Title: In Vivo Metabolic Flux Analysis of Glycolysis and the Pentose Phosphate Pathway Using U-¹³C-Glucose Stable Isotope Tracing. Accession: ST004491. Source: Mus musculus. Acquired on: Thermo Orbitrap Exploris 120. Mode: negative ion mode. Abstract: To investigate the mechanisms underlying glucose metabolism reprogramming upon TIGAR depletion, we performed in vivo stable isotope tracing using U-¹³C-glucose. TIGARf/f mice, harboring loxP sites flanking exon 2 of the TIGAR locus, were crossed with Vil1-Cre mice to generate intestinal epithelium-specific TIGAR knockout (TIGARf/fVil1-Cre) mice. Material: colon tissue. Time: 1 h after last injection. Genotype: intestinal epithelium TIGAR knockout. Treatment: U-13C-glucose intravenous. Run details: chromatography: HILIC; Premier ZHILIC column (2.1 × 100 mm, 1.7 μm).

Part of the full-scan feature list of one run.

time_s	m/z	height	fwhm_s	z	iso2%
35	636.3494	4.3e5	16	-	-
35	89.0244	3.3e5	51	-	-
35	652.3232	2.4e5	14	-	-
36	116.9285	7.4e5	1	-	-
36	188.9863	5.0e5	2	-	-
36	621.3052	3.7e5	2	1	-
36	554.3746	2.6e5	6	-	-
36	843.5951	2.0e5	7	-	-
36	112.9856	6.8e5	4	-	-
37	125.0357	3.0e5	4	-	-
37	95.0251	2.9e5	3	-	-
38	134.8947	1.6e6	3	-	-
38	136.8917	5.6e5	15	-	-
38	480.3010	4.9e5	8	-	-
39	112.0517	6.0e5	9	-	-
39	585.3519	3.1e5	15	-	-
40	134.8947	1.3e6	5	-	-
41	277.0597	3.0e5	5	-	-
41	241.0830	1.2e6	6	1	-
41	222.0282	2.6e5	18	-	-
42	720.3483	2.1e5	4	1	-
42	171.1027	2.6e5	10	-	-
42	692.3164	2.5e5	4	1	-
43	718.3324	3.0e5	4	-	-
43	676.3218	2.1e5	4	1	-
43	239.0310	7.0e5	4	1	-
43	116.9286	1.2e6	4	-	-
43	302.0267	2.2e5	4	-	-
44	174.0230	5.0e5	4	-	-
44	141.0170	4.5e5	20	-	-
44	137.0245	2.3e5	3	-	-
44	228.0449	2.0e5	4	-	-
46	172.9579	3.1e5	7	-	-
46	154.9474	3.9e5	13	-	-
46	200.0135	8.2e5	4	1	-
46	129.0557	7.2e5	3	-	-
47	279.0809	3.2e5	9	-	-
48	265.1479	4.6e5	6	1	-
48	606.3527	1.6e6	3	1	9
48	634.3842	5.1e5	3	1	12
49	245.0292	3.0e5	2	1	-
49	112.0171	2.8e5	3	-	-
49	114.0301	2.3e5	2	-	-
49	116.9286	1.4e6	6	-	-
49	311.2229	2.7e5	13	1	-
49	632.3683	2.4e5	3	1	-
50	129.0557	7.6e5	2	-	-
50	321.0949	4.3e5	10	1	13
51	116.9286	1.4e6	3	-	-
51	73.0295	3.9e5	34	-	-
51	168.9894	5.6e5	5	-	-
52	263.0441	4.3e5	4	1	37
53	227.0674	1.0e6	4	1	-
53	259.0460	8.5e5	5	1	-
53	145.0143	2.2e5	5	-	-
53	116.9286	1.5e6	3	-	-
53	217.0354	3.5e5	5	-	-
54	223.0360	1.8e6	1	-	-
54	189.0339	4.0e5	4	-	-
55	168.9894	5.7e5	6	-	-
55	136.0040	3.6e5	3	1	-
56	619.2889	5.1e5	31	-	-
56	522.2838	7.6e5	38	-	-
57	599.3204	1.0e6	41	-	-
57	194.9059	3.6e5	9	-	-
57	523.2873	2.3e5	30	-	-
57	546.2816	5.2e5	27	1	6
57	526.3052	4.0e5	26	1	-
57	562.2553	3.9e5	26	-	-
57	164.0387	2.3e5	3	-	-
58	257.0779	4.3e5	4	-	-
58	405.2646	4.0e5	12	-	-
58	293.0546	2.2e5	4	1	31
59	80.9652	4.6e5	3	-	-
59	212.0200	3.7e5	3	-	-
60	168.9894	4.9e5	4	-	-
60	172.9579	3.7e5	26	-	-
60	119.9761	3.6e5	5	-	-
60	154.9474	5.3e5	26	-	-
60	597.3047	4.6e5	33	-	-
61	600.3237	3.2e5	31	-	-
62	146.9660	4.6e5	14	-	-
63	333.1127	4.8e5	8	-	-
63	129.0194	3.3e5	3	-	-
63	233.0125	6.7e5	3	1	6
63	149.9867	2.5e5	3	-	-
63	176.9975	2.3e5	3	-	-
65	369.2282	4.7e5	13	-	-
65	90.0188	2.5e5	3	-	-
65	139.0765	2.1e5	3	1	-
65	87.0087	7.7e5	4	1	8
65	168.9894	5.1e5	37	-	-
66	175.0183	4.9e5	2	-	-
66	134.8947	5.3e5	5	-	-
66	233.9725	2.5e5	4	-	-
67	266.0895	8.8e5	4	1	-
67	467.3015	3.6e5	14	-	-
67	302.0662	6.7e5	4	-	-
67	304.0632	2.2e5	4	1	-
68	201.0255	1.0e6	19	-	-
